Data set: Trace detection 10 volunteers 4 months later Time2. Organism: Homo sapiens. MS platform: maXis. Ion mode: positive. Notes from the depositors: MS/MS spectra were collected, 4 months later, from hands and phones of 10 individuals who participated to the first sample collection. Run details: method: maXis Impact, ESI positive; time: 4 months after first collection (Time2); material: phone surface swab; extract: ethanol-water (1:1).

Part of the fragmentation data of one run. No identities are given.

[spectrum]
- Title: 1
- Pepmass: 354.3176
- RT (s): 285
Peak m/z,Height
354.317,79
338.299,20
337.203,20
333.197,21
333.161,21
311.308,30
277.256,26
227.124,24
211.097,20
201.163,20
167.109,100
125.099,30
107.086,49
94.073,19

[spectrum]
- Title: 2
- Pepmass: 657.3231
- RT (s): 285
Peak m/z,Height
655.399,55
655.354,82
654.396,42
654.323,46
641.391,32
605.312,31
535.332,30
497.223,36
439.247,30
425.121,100
395.068,70
227.055,30
225.111,40
209.120,34

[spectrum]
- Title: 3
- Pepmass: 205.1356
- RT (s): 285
Peak m/z,Height
205.133,100
203.050,7
191.028,15
188.140,16
183.034,14
180.986,8
178.121,36
162.057,22
151.075,17
148.886,5
147.121,11
140.055,16
123.016,18

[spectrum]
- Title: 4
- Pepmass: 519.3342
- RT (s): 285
Peak m/z,Height
519.328,100
517.287,31
501.278,13
499.259,23
480.493,11
375.206,12
227.142,12
215.137,15
209.125,12
183.102,14
179.106,19
143.108,18
121.099,17
109.066,20

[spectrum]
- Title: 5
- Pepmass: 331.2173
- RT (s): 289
Peak m/z,Height
313.199,82
308.162,24
295.224,26
190.115,32
189.115,82
172.110,35
171.101,100
157.082,30
153.093,29
148.064,21
143.108,24
125.098,78
111.081,20
97.101,58

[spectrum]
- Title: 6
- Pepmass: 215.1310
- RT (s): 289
Peak m/z,Height
200.089,9
198.152,10
179.138,7
169.968,9
157.102,8
157.085,9
155.108,10
137.059,9
135.118,7
124.040,11
123.064,17
107.090,13
106.054,10
105.056,100

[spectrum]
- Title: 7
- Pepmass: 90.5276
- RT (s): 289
Peak m/z,Height
90.526,100
88.026,82
79.017,90

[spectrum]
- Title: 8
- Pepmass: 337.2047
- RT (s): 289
Peak m/z,Height
335.220,78
335.188,100
321.193,61
321.121,51
320.169,74
318.657,48
316.112,55
313.065,48
291.125,63
283.179,52
245.155,48
223.097,67
208.110,49
175.078,49

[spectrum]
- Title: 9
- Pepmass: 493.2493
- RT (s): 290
Peak m/z,Height
493.244,100
491.285,12
475.310,3
451.185,2
425.262,3
403.239,2
367.216,2
315.157,2
305.140,3
293.210,3
291.165,2
249.147,2
249.109,6
121.075,2

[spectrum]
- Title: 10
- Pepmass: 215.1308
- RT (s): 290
Peak m/z,Height
213.124,25
202.101,20
199.032,20
197.164,21
189.102,20
184.092,25
182.080,35
179.178,21
164.915,24
163.108,23
162.073,28
151.075,20
105.057,100
85.030,22

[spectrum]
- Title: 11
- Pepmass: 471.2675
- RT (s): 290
Peak m/z,Height
469.247,9
464.245,9
454.257,11
453.298,10
453.251,61
283.153,12
245.139,37
228.134,18
227.128,100
209.118,12
181.124,8
163.115,14
155.108,11
95.089,9

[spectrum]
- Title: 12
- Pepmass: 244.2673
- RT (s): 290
Peak m/z,Height
205.135,61
201.974,50
199.167,44
197.105,59
187.028,46
185.154,42
151.076,57
144.107,43
135.121,49
113.091,46
109.104,60
107.092,55
99.117,100
97.107,54

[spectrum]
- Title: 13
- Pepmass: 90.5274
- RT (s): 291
Peak m/z,Height
88.123,12
88.025,100
88.003,27
80.035,40
79.018,30

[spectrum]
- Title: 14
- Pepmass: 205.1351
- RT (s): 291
Peak m/z,Height
205.133,100
203.116,12
202.093,16
194.074,14
182.106,14
178.117,13
177.162,12
173.106,16
168.071,12
167.098,17
165.099,13
162.097,21
103.039,13
97.105,16

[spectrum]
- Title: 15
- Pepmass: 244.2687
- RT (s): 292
Peak m/z,Height
226.255,78
213.083,99
205.129,88
205.100,94
201.100,100
201.073,95
186.057,90
181.120,86
172.076,73
166.170,91
164.032,78
134.105,73
97.995,77
92.055,86

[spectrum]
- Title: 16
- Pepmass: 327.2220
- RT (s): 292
Peak m/z,Height
309.210,46
309.155,39
307.186,39
306.139,32
298.162,32
297.674,38
291.198,100
273.185,57
263.204,75
243.068,33
191.108,32
121.098,34
119.087,45
95.086,44

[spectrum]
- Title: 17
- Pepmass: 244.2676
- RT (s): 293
Peak m/z,Height
244.264,100
233.086,22
222.095,22
215.758,25
210.078,24
205.130,26
203.150,27
197.044,22
196.803,25
169.053,27
145.115,25
143.032,24
101.005,22
99.018,23

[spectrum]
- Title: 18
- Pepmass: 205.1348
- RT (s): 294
Peak m/z,Height
205.132,100
203.114,27
202.124,23
195.107,19
194.163,27
193.083,21
191.119,19
185.100,18
165.084,21
148.117,23
141.098,18
130.072,24
109.101,20
103.073,19

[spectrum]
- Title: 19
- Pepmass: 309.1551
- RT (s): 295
Peak m/z,Height
307.184,100
301.100,87
293.213,92
259.112,87
251.095,59
249.185,69
237.111,68
195.096,60
190.094,63
179.114,60
176.088,69
172.081,62
149.097,59
147.118,61

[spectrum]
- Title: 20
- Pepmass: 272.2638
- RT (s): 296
Peak m/z,Height
259.175,33
254.186,26
254.141,26
232.129,35
212.229,28
194.093,37
182.088,30
181.058,28
168.975,26
157.090,33
151.150,30
131.002,30
125.102,25
104.071,100

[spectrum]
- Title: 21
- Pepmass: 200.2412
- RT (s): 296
Peak m/z,Height
200.239,100
183.140,10
182.050,10
181.085,11
180.045,9
173.121,10
169.939,9
169.130,23
167.097,12
159.056,13
154.155,10
148.054,10
127.112,10
114.959,10

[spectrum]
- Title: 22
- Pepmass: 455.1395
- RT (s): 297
Peak m/z,Height
453.255,60
453.189,100
426.094,38
425.086,74
395.236,32
368.193,30
362.188,30
348.139,44
267.163,31
245.067,41
223.184,34
194.125,31
171.136,44
151.114,31

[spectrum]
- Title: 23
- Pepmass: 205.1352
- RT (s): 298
Peak m/z,Height
195.115,83
191.094,83
186.114,100
184.151,75
182.105,83
182.067,75
179.125,68
177.103,81
175.088,97
172.098,72
167.089,81
133.037,87
121.108,65
109.103,85

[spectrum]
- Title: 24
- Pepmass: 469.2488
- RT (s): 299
Peak m/z,Height
469.243,100
467.263,25
466.284,9
458.238,6
421.223,6
318.157,6
314.126,5
281.157,8
280.760,5
267.118,10
259.153,11
195.099,6
177.094,6
123.038,6

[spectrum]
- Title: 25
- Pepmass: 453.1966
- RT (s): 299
Peak m/z,Height
453.190,100
451.265,24
443.264,9
421.302,7
395.101,7
309.172,10
291.155,8
251.105,7
239.171,7
201.042,7
195.135,6
153.095,11
151.115,8
123.045,7

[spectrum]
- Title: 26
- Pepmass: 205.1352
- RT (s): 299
Peak m/z,Height
205.133,100
202.107,16
202.084,16
193.097,24
191.113,16
184.092,16
179.109,21
179.066,14
178.121,18
162.073,13
153.070,17
149.132,19
136.992,16
133.049,15

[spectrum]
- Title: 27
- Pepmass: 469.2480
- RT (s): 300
Peak m/z,Height
469.245,100
467.259,34
467.163,9
451.223,6
421.224,6
409.290,6
384.211,5
295.149,7
279.168,7
245.139,6
239.127,7
227.128,6
213.142,6
195.103,7

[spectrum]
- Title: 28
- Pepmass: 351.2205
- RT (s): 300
Peak m/z,Height
351.216,100
349.196,71
333.251,18
333.212,17
259.166,17
229.104,20
227.024,20
217.791,19
207.146,19
203.138,17
183.096,19
181.085,32
167.053,22
165.073,17

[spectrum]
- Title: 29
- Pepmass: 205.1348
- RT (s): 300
Peak m/z,Height
205.131,100
193.072,31
191.113,36
188.025,30
184.089,35
182.981,30
178.120,63
177.053,38
176.085,44
165.119,35
149.015,38
137.087,30
117.068,31
114.052,42

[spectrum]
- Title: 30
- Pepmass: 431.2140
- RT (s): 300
Peak m/z,Height
429.264,36
415.277,23
414.251,32
411.192,34
399.120,22
298.271,41
297.132,45
287.131,21
279.123,26
202.223,22
134.065,26
133.065,100
107.084,21
105.072,28

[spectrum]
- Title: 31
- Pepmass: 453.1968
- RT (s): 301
Peak m/z,Height
451.268,100
450.284,67
417.333,45
387.178,45
386.102,48
357.108,51
330.152,45
293.177,44
280.140,57
263.167,63
221.185,45
196.098,44
189.140,48
87.042,44

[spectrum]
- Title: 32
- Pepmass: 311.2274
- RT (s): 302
Peak m/z,Height
309.186,38
293.213,67
292.150,33
291.165,34
279.111,33
276.202,53
275.200,100
247.118,39
187.117,42
157.090,34
131.095,33
127.115,32
120.089,36
99.081,32

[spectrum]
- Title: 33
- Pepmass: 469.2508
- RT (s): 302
Peak m/z,Height
467.260,100
458.748,43
407.278,47
404.679,43
351.225,56
321.219,70
241.101,64
239.128,44
229.152,60
215.080,41
205.091,46
131.093,41
125.095,68
101.062,44

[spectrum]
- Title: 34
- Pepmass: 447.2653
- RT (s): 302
Peak m/z,Height
445.298,66
445.293,48
445.252,100
429.246,90
293.128,55
259.161,29
245.142,37
232.108,26
231.123,64
227.128,65
213.114,38
189.107,31
111.081,59
97.099,31

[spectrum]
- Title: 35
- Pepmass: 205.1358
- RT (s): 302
Peak m/z,Height
199.096,54
195.031,62
194.076,70
191.039,45
179.132,38
178.119,100
177.161,48
155.038,29
149.136,74
141.124,58
123.084,95
93.068,51
90.979,52

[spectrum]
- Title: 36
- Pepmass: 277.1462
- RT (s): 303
Peak m/z,Height
266.070,70
261.226,50
259.204,62
255.103,100
244.130,55
225.103,52
224.130,60
211.019,57
187.095,56
186.138,49
161.093,47
121.104,52
111.087,64
95.085,61

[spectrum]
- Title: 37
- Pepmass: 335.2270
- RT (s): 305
Peak m/z,Height
333.171,44
326.668,35
317.217,46
299.208,51
289.215,100
283.145,42
272.212,42
254.196,37
245.072,47
243.201,50
201.166,35
175.138,43
173.103,59
157.102,34

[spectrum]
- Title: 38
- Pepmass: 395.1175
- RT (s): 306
Peak m/z,Height
393.230,68
393.219,56
380.089,72
379.250,61
365.062,100
359.262,50
343.169,49
321.041,43
292.120,44
231.142,42
203.101,48
189.113,45
185.127,47
95.055,49

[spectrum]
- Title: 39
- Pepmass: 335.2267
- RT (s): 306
Peak m/z,Height
333.318,69
333.203,100
328.169,40
312.231,37
285.104,39
277.136,38
272.199,39
221.094,46
220.118,48
198.087,37
188.060,46
137.099,46
107.092,37
83.087,38

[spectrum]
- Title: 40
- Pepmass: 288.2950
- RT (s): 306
Peak m/z,Height
288.291,100
265.127,13
230.244,38
229.041,14
207.137,12
202.060,18
201.054,32
193.165,14
187.065,13
143.091,13
137.133,16
135.113,14
125.129,12
123.120,25

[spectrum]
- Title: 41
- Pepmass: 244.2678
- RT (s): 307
Peak m/z,Height
226.254,65
226.122,65
223.071,82
221.096,94
212.122,62
209.052,62
205.134,62
203.120,79
185.151,71
178.119,85
175.062,100
153.089,66
121.107,94
101.056,65

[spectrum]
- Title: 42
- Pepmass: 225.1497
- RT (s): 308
Peak m/z,Height
213.126,52
207.171,85
203.126,58
191.107,63
189.164,100
182.112,58
173.103,51
161.144,53
139.112,58
137.087,53
119.082,83
111.079,53
109.059,54
85.100,49

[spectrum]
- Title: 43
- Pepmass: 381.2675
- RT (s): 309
Peak m/z,Height
381.263,100
379.250,14
379.209,11
379.154,9
371.154,9
365.254,12
294.144,8
286.171,8
248.155,8
224.095,8
222.184,8
200.102,9
156.108,12
139.108,8

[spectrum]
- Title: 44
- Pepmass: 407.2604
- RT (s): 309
Peak m/z,Height
405.258,100
405.222,63
398.133,45
391.265,48
389.241,70
328.671,44
279.158,65
205.071,44
161.139,49
157.062,44
154.061,44
135.077,43
125.100,47
105.075,66

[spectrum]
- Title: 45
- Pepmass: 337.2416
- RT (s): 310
Peak m/z,Height
337.239,100
335.219,38
321.239,32
296.165,18
291.235,17
288.103,16
277.232,19
230.114,17
229.164,17
216.109,19
177.121,19
143.105,16
121.840,20
121.100,22

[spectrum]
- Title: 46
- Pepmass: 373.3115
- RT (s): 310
Peak m/z,Height
355.247,84
353.237,69
346.170,73
343.085,100
327.165,72
325.213,76
322.148,67
300.058,67
281.190,66
255.256,83
254.247,98
248.092,70
202.110,73
83.089,77

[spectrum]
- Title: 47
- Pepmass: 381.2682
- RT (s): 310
Peak m/z,Height
379.235,100
379.153,72
363.211,72
361.236,69
324.181,51
318.185,54
310.171,56
295.138,50
291.216,54
279.202,50
188.998,50
187.098,56
165.056,50
105.069,52

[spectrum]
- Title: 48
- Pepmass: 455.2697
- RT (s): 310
Peak m/z,Height
455.264,100
453.204,16
318.132,12
301.142,12
297.190,14
288.188,13
269.266,16
263.151,13
261.156,12
241.031,13
237.105,13
175.152,21
143.065,12
96.056,14

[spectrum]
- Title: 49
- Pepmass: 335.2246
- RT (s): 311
Peak m/z,Height
335.221,100
319.225,15
304.112,12
275.159,11
271.202,12
253.197,13
225.098,12
214.077,12
209.080,14
195.097,15
167.113,12
165.127,17
135.121,12
119.092,13

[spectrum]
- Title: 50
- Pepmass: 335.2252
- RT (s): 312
Peak m/z,Height
335.222,100
333.203,27
333.124,29
324.177,30
324.148,28
312.147,32
308.123,26
271.238,27
258.170,26
257.193,27
163.080,26
135.079,26
125.095,42
123.085,30

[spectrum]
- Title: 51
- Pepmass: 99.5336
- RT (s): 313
Peak m/z,Height
88.023,100
88.007,61

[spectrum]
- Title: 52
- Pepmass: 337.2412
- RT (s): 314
Peak m/z,Height
335.223,100
319.236,36
317.163,28
316.143,31
313.146,28
298.178,28
251.104,32
245.054,28
227.069,32
221.114,30
190.091,28
123.087,28
107.086,31
95.050,32

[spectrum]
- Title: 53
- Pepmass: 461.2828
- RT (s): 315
Peak m/z,Height
461.282,49
459.325,23
459.271,46
444.255,22
443.265,43
397.219,20
274.172,21
273.169,51
245.137,77
227.129,100
189.114,21
177.172,19
171.102,47
125.098,34

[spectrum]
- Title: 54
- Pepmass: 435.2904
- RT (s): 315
Peak m/z,Height
433.259,64
418.279,37
417.276,95
376.182,31
341.126,41
303.118,61
279.222,34
277.219,37
213.167,32
194.118,30
165.094,38
139.052,48
136.921,31
121.041,100

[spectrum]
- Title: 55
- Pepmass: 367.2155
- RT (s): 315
Peak m/z,Height
365.229,100
365.193,77
349.197,28
348.681,31
316.136,31
312.136,29
289.171,28
251.161,28
224.154,28
223.151,29
211.097,35
195.101,41
109.104,27
109.061,27

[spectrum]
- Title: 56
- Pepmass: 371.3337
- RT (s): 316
Peak m/z,Height
371.330,15
369.302,4
369.221,8
343.081,5
332.652,5
317.215,4
311.136,5
289.135,4
274.169,5
269.266,21
268.264,100
197.124,4
163.110,4
143.103,4

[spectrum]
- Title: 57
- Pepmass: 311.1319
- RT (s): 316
Peak m/z,Height
311.129,100
309.202,13
303.747,14
291.198,17
275.197,13
270.059,18
262.141,13
237.086,14
177.091,13
149.061,15
142.938,40
137.124,13
119.094,13
95.085,15

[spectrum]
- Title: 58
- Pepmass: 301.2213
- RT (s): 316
Peak m/z,Height
301.218,100
284.215,9
283.207,10
256.221,20
255.211,73
241.192,14
240.185,11
213.159,8
201.165,11
171.125,9
167.107,10
161.133,8
147.116,17
135.120,11

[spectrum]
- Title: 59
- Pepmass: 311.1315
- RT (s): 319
Peak m/z,Height
304.164,31
292.246,32
277.178,33
268.261,57
253.288,31
230.105,31
227.063,31
185.113,33
185.078,36
177.063,30
173.122,31
142.939,100
109.103,48
99.076,31

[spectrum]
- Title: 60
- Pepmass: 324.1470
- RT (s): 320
Peak m/z,Height
295.155,27
285.271,29
277.140,45
255.159,39
251.117,27
227.111,71
185.073,31
177.088,44
161.061,36
156.034,28
155.033,100
125.102,38
125.066,30
123.116,57

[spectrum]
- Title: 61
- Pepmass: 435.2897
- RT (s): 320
Peak m/z,Height
433.254,77
417.274,96
364.147,72
341.126,51
335.198,36
328.137,40
250.150,47
232.117,41
225.100,41
219.089,42
139.050,55
121.043,100
111.087,35
107.088,38

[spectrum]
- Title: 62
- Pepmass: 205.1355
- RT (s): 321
Peak m/z,Height
196.123,65
187.147,44
185.100,44
184.129,56
183.029,54
181.101,53
178.119,100
177.019,42
173.095,43
162.024,63
151.143,68
149.100,58
134.989,35
120.087,40

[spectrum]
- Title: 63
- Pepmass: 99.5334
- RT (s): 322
Peak m/z,Height
97.028,67
91.029,100
88.023,86
88.001,84
79.018,63

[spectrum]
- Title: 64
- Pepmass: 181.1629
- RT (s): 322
Peak m/z,Height
181.160,100
169.076,7
156.137,6
149.085,6
142.072,7
140.077,6
137.127,7
135.117,6
125.099,9
123.116,6
111.086,8
110.112,6
109.103,12
107.082,6

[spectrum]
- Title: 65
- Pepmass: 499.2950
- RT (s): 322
Peak m/z,Height
497.373,36
497.256,48
485.800,40
481.293,52
480.288,48
454.480,30
453.243,100
436.286,32
368.195,31
356.165,31
333.168,30
271.107,33
257.203,31
167.071,48

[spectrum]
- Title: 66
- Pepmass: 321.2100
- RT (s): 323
Peak m/z,Height
321.205,100
319.162,3
311.676,4
262.019,4
247.141,3
227.113,4
217.122,3
195.076,3
193.122,4
176.083,8
157.062,4
151.079,6
143.051,3
133.067,4

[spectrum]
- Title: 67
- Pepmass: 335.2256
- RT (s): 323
Peak m/z,Height
333.210,60
316.162,52
313.062,55
288.141,62
258.158,51
251.124,49
235.111,54
233.150,53
228.103,60
227.106,48
213.164,58
208.093,56
173.132,53
95.084,100

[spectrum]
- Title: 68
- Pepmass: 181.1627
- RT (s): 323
Peak m/z,Height
181.159,100
169.089,9
164.144,8
163.155,11
156.141,10
133.102,10
125.098,9
123.118,8
113.960,8
111.081,9
110.104,8
109.102,9
107.090,10
97.068,10

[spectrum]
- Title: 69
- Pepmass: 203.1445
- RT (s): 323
Peak m/z,Height
203.142,100
195.071,60
184.089,61
179.818,41
178.117,34
173.080,22
170.098,40
163.090,65
163.065,42
161.142,48
144.110,56
141.089,40
109.097,45
81.068,53

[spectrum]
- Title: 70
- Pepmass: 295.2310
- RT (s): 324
Peak m/z,Height
282.129,45
277.218,100
271.068,36
263.109,39
231.210,35
209.084,35
181.168,34
171.098,38
159.117,34
151.114,55
133.103,34
125.098,59
105.075,35
97.062,34

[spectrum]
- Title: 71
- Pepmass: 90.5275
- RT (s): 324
Peak m/z,Height
88.022,94
80.019,41
79.098,14
79.070,9
79.018,100

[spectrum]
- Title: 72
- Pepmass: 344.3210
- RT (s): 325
Peak m/z,Height
335.672,47
327.256,43
325.240,70
308.295,100
306.285,46
279.290,42
278.285,56
243.255,38
242.250,41
240.247,38
189.121,37
155.109,54
109.104,40
107.083,50

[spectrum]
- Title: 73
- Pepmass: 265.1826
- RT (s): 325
Peak m/z,Height
265.179,100
256.103,22
247.203,24
236.131,21
234.111,24
232.097,22
218.068,21
171.088,23
155.074,18
150.035,24
123.085,24
107.090,23
95.089,25
93.070,32

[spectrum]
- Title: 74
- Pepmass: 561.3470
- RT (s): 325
Peak m/z,Height
561.340,87
559.322,100
558.318,19
528.298,18
479.260,17
404.246,18
395.258,19
386.204,17
379.249,22
379.206,20
372.261,19
345.205,18
321.208,17
227.067,18

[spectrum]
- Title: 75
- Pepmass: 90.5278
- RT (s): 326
Peak m/z,Height
90.529,23
88.740,8
88.392,9
88.308,13
88.248,14
88.022,100
85.525,24
79.520,17
79.017,22

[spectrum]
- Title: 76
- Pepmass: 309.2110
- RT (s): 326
Peak m/z,Height
307.155,49
292.199,45
291.196,100
289.152,37
264.082,42
179.104,42
172.112,38
149.103,43
141.044,39
137.095,42
132.087,37
123.116,40
99.082,41
85.067,42

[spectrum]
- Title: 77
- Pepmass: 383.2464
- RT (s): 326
Peak m/z,Height
381.342,31
381.260,36
381.224,52
376.716,29
365.240,48
292.202,29
291.195,48
249.147,41
214.092,29
195.131,34
194.119,37
193.122,100
181.053,34
143.069,49

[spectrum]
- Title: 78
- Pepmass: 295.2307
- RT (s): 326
Peak m/z,Height
293.226,60
285.152,57
279.231,70
277.213,82
259.207,76
221.108,60
181.124,100
175.144,56
165.143,64
149.130,85
149.093,68
121.103,60
113.055,60
101.065,58

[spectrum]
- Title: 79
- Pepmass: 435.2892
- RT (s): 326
Peak m/z,Height
435.285,100
433.286,24
433.259,39
417.281,18
385.172,15
289.142,20
245.149,15
217.146,23
205.038,13
165.130,13
125.094,16
122.111,13
121.039,34
89.061,13

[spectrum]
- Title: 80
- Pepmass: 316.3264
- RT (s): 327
Peak m/z,Height
316.323,100
300.264,2
299.262,2
298.313,2
297.190,3
296.138,2
279.232,3
263.233,3
155.109,3
129.071,2
123.116,2
107.088,2
106.086,10
95.085,2

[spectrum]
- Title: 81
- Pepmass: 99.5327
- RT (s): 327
Peak m/z,Height
97.030,100
88.024,87
79.018,85

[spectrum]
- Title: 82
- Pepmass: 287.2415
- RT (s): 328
Peak m/z,Height
287.238,100
275.123,43
271.171,37
269.221,76
236.125,40
233.980,44
227.123,42
227.087,44
187.145,41
177.082,38
157.110,52
150.061,37
113.061,48
97.105,45

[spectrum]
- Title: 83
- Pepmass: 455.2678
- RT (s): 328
Peak m/z,Height
455.264,100
453.763,27
453.251,100
453.209,44
368.228,26
302.130,26
249.153,27
195.112,28
174.118,28
140.112,25
135.111,25
133.106,51
123.039,26
109.104,30

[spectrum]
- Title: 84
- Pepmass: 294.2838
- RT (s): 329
Peak m/z,Height
294.280,100
277.256,9
277.221,17
272.140,7
256.096,7
246.156,7
220.094,7
195.149,8
194.094,8
185.103,7
111.117,10
107.086,7
105.067,7
99.078,7

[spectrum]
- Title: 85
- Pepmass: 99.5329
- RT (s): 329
Peak m/z,Height
97.028,100
97.011,85
88.023,80

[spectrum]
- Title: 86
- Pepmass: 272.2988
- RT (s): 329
Peak m/z,Height
263.141,59
254.237,68
254.214,58
235.205,71
230.154,72
223.116,100
219.198,77
209.142,90
201.056,81
166.172,83
159.087,76
137.099,71
133.099,79
95.087,51

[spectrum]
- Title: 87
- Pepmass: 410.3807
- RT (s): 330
Peak m/z,Height
410.376,100
394.353,5
393.345,4
377.327,6
376.322,26
358.310,5
350.342,6
348.328,16
338.343,10
333.315,4
321.317,5
315.304,4
268.257,4
137.135,4

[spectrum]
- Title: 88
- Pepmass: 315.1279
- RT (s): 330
Peak m/z,Height
150.065,16
149.061,100
106.089,3
105.034,12

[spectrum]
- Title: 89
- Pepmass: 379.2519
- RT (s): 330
Peak m/z,Height
379.251,100
377.736,54
377.232,71
348.162,48
338.115,47
337.104,51
332.217,67
295.238,49
277.111,48
247.166,51
221.120,46
143.115,47
125.093,62
113.061,52

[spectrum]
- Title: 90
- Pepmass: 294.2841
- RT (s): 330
Peak m/z,Height
294.281,100
277.217,23
273.070,10
258.197,9
249.132,9
247.166,9
225.146,9
209.202,9
161.053,9
146.104,10
123.078,10
111.079,9
97.105,11
89.059,9

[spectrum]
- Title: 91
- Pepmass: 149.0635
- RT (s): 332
Peak m/z,Height
149.061,100
141.077,2
135.105,6
134.096,3
132.002,3
121.093,3
121.060,3
120.085,2
117.966,2
117.040,3
113.848,1
106.032,3
105.035,29
101.117,3
